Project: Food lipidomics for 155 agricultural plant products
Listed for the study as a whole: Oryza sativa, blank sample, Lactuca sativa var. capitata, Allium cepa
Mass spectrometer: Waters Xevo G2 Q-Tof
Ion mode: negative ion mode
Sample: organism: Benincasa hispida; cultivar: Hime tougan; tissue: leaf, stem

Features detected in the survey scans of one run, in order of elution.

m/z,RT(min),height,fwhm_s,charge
243.900,0.52,2.1e2,5,-
109.041,0.53,5.8e2,7,-
136.053,0.53,2.8e2,2,-
162.838,0.53,2.8e2,5,-
160.841,0.53,3.9e2,4,-
199.804,0.54,5.2e2,1,-
178.981,0.54,3.0e2,1,-
101.932,0.55,3.2e2,1,-
144.883,0.55,2.1e2,8,-
158.971,0.55,2.1e2,1,-
297.866,0.55,4.0e2,1,-
299.864,0.55,3.0e2,2,-
465.959,0.56,6.8e2,3,-
160.844,0.57,3.9e2,3,-
178.978,0.57,4.3e2,1,-
501.937,0.57,2.6e2,2,-
261.896,0.58,3.2e2,3,-
320.716,0.58,3.7e2,4,-
116.028,0.58,2.2e2,2,-
134.864,0.58,2.0e2,2,-
322.716,0.59,3.6e2,2,-
255.821,0.59,6.5e2,2,-
343.095,0.59,3.5e2,3,-
125.876,0.59,2.2e2,2,-
404.083,0.59,2.1e2,2,-
467.955,0.60,5.5e2,3,-
197.808,0.61,6.8e2,9,-
158.978,0.61,2.3e2,3,-
179.036,0.61,4.5e2,2,-
320.720,0.62,5.2e2,3,-
257.821,0.63,5.4e2,7,-
178.976,0.63,4.7e2,2,-
206.975,0.63,3.9e2,1,-
109.041,0.64,7.1e2,4,-
259.818,0.64,2.5e2,2,-
187.860,0.65,5.7e2,1,-
144.882,0.65,2.8e2,6,-
130.042,0.65,2.3e2,5,-
222.838,0.65,2.2e2,4,-
199.806,0.65,4.8e2,4,-
134.864,0.65,3.2e2,2,-
465.954,0.66,5.8e2,5,-
162.839,0.66,3.8e2,3,-
160.848,0.66,3.6e2,2,-
303.949,0.66,2.9e2,1,-
189.861,0.66,2.5e2,2,-
255.824,0.66,4.9e2,2,-
206.974,0.67,3.7e2,3,-
305.937,0.67,2.0e2,2,-
210.948,0.67,4.4e2,3,-
297.868,0.68,3.4e2,3,-
141.870,0.68,2.0e2,4,-
257.819,0.68,6.2e2,5,-
195.810,0.68,5.8e2,4,-
127.870,0.68,2.6e2,2,-
158.974,0.70,2.4e2,1,-
309.207,0.70,2.4e2,4,-
144.928,0.70,2.0e2,3,-
293.174,0.70,3.3e2,2,-
257.825,0.70,4.7e2,2,-
197.811,0.71,6.7e2,2,-
144.922,0.71,2.4e2,4,-
137.015,0.71,2.1e2,2,-
205.841,0.72,2.6e2,3,-
158.979,0.72,2.8e2,2,-
223.838,0.72,2.4e2,3,-
187.863,0.73,2.4e2,2,-
132.870,0.73,2.2e2,2,-
107.025,0.73,2.1e2,3,-
255.825,0.74,4.8e2,4,-
122.039,0.74,2.4e2,2,-
210.950,0.74,2.8e2,5,-
322.723,0.75,2.5e2,1,-
121.043,0.75,1.9e2,2,-
257.821,0.75,4.4e2,2,-
320.717,0.76,3.9e2,2,-
303.939,0.76,2.2e2,3,-
339.917,0.76,2.0e2,2,-
180.841,0.76,6.3e2,13,-
320.724,0.76,2.7e2,6,-
142.880,0.76,2.6e2,1,-
134.036,0.76,1.9e2,4,-
121.039,0.77,2.5e2,2,-
144.923,0.77,2.0e2,4,-
100.934,0.77,6.3e2,18,-
467.960,0.77,3.3e2,2,-
132.866,0.77,2.1e2,2,-
199.808,0.78,5.7e2,3,-
109.040,0.78,6.0e2,6,-
187.859,0.78,3.5e2,2,-
263.887,0.78,2.2e2,2,-
309.205,0.79,3.0e2,3,-
210.954,0.80,3.2e2,3,-
309.209,0.80,3.0e2,3,-
318.721,0.80,2.2e2,3,-
263.892,0.80,2.2e2,3,-
223.842,0.80,2.2e2,4,-
206.974,0.81,3.7e2,1,-
123.053,0.81,3.6e2,1,-
324.717,0.81,2.8e2,3,-
255.824,0.82,5.8e2,4,-
158.985,0.82,2.9e2,3,-
322.718,0.82,5.3e2,2,-
141.864,0.83,4.2e2,2,-
134.892,0.84,2.9e2,2,-
669.464,0.84,2.3e2,2,-
263.887,0.84,2.2e2,2,-
322.712,0.84,3.0e2,6,-
261.896,0.85,5.7e2,2,-
210.950,0.85,4.1e2,5,-
206.975,0.85,3.1e2,2,-
320.723,0.85,2.8e2,3,-
199.808,0.85,2.7e2,2,-
341.907,0.85,2.2e2,2,-
309.214,0.85,2.1e2,3,-
195.809,0.86,6.3e2,3,-
180.843,0.86,6.0e2,2,-
195.814,0.86,6.5e2,7,-
342.091,0.86,3.7e2,4,1
162.840,0.87,4.1e2,1,-
107.023,0.87,2.1e2,3,-
299.865,0.87,2.7e2,2,-
125.871,0.87,2.4e2,3,-
199.805,0.89,4.8e2,6,-
178.976,0.89,2.6e2,3,-
148.052,0.89,2.0e2,2,-
144.887,0.90,2.0e2,2,-
261.893,0.91,3.7e2,3,-
243.898,0.91,2.6e2,3,-
245.896,0.91,2.2e2,1,-
137.009,0.91,3.3e2,3,-
303.942,0.92,3.8e2,1,-
223.843,0.92,1.9e2,2,-
189.859,0.93,1.9e2,4,-
291.203,0.93,2.7e2,1,-
257.818,0.94,5.5e2,3,-
263.893,0.94,2.8e2,3,-
121.042,0.94,2.4e2,3,-
124.051,0.95,2.4e2,2,-
291.194,0.96,3.8e2,3,-
123.057,0.96,3.5e2,3,-
144.925,0.96,3.1e2,3,-
158.976,0.97,3.6e2,5,-
119.025,0.97,4.7e2,2,-
116.023,0.97,2.5e2,1,-
187.862,0.97,2.5e2,4,-
297.871,0.98,3.9e2,3,-
320.718,0.98,3.1e2,3,-
101.937,0.98,2.3e2,5,-
263.888,0.98,2.5e2,2,-
160.840,0.99,2.5e2,4,-
261.891,0.99,3.5e2,2,-
206.974,0.99,3.3e2,4,-
243.904,1.00,1.9e2,2,-
144.882,1.00,3.0e2,2,-
339.923,1.00,2.7e2,3,-
259.818,1.00,2.0e2,6,-
162.838,1.01,2.4e2,4,-
109.041,1.01,7.4e2,1,-
148.054,1.01,2.2e2,2,-
318.720,1.02,2.0e2,2,-
305.935,1.02,2.0e2,3,-
259.822,1.02,2.2e2,2,-
160.840,1.03,3.1e2,6,-
109.039,1.03,6.6e2,2,-
255.824,1.04,5.4e2,5,-
160.844,1.04,3.1e2,3,-
189.861,1.04,2.9e2,4,-
210.953,1.04,2.5e2,1,-
341.047,1.04,2.3e2,2,-
195.813,1.04,7.0e2,5,-
144.924,1.04,2.3e2,1,-
577.283,1.05,1.9e2,3,-
257.816,1.05,6.9e2,2,-
107.023,1.05,3.8e2,2,-
261.894,1.06,5.1e2,2,-
299.868,1.07,2.4e2,2,-
342.092,1.07,2.4e2,2,-
134.036,1.07,1.9e2,2,-
180.842,1.07,7.6e2,7,-
130.041,1.07,2.6e2,1,-
339.922,1.07,2.4e2,5,-
141.866,1.08,2.2e2,3,-
263.883,1.08,2.2e2,4,-
125.873,1.08,3.8e2,2,-
322.719,1.08,3.8e2,2,-
297.866,1.08,3.6e2,2,-
181.841,1.08,2.0e2,3,-
199.807,1.09,4.1e2,8,-
261.898,1.09,3.6e2,1,-
134.866,1.09,1.9e2,5,-
148.054,1.10,3.0e2,5,-
303.935,1.10,2.7e2,2,-
162.840,1.10,2.3e2,2,-
320.717,1.11,5.9e2,2,-
299.864,1.11,3.5e2,5,-
209.949,1.11,2.3e2,2,-
277.178,1.11,2.2e2,1,-
106.041,1.11,2.2e2,3,-
223.840,1.11,2.0e2,6,-
